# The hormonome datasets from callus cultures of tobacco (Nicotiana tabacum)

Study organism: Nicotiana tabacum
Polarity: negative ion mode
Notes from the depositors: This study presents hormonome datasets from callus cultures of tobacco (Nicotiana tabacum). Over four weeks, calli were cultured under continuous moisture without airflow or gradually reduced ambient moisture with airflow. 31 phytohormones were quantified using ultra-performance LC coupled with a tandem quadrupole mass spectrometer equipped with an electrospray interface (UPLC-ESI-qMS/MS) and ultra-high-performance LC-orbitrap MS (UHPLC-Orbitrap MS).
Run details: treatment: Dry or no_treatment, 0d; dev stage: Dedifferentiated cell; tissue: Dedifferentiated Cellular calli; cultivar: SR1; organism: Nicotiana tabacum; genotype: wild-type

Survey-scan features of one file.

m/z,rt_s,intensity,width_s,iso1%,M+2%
322.175,1171,9.9e3,8,-,-
322.203,1174,1.2e5,6,-,-
328.223,1174,5.2e6,6,-,-
322.188,1180,1.6e3,3,-,-
328.089,1181,1.6e3,2,-,-
328.149,1181,1.9e3,4,-,-
328.089,1184,2.1e3,3,-,-
328.120,1186,2.9e3,15,-,-
328.140,1187,2.1e3,3,-,-
328.249,1189,2.4e3,6,-,-
328.148,1190,1.7e3,4,-,-
322.175,1192,9.5e3,7,-,-
322.166,1192,2.2e3,6,-,-
328.089,1196,1.9e3,4,-,-
328.120,1198,1.2e3,3,-,-
322.187,1199,1.2e4,6,-,-
322.211,1200,3.7e3,8,-,-
322.136,1205,3.7e4,8,-,-
328.149,1206,4.9e3,6,-,-
328.177,1207,1.4e3,2,-,-
328.120,1208,2.1e3,4,-,-
328.213,1212,2.9e3,8,-,-
328.140,1213,7.1e3,7,-,-
322.212,1216,1.3e3,3,-,-
322.203,1218,2.2e3,4,-,-
328.089,1219,2.0e3,2,-,-
328.119,1223,2.2e3,3,-,-
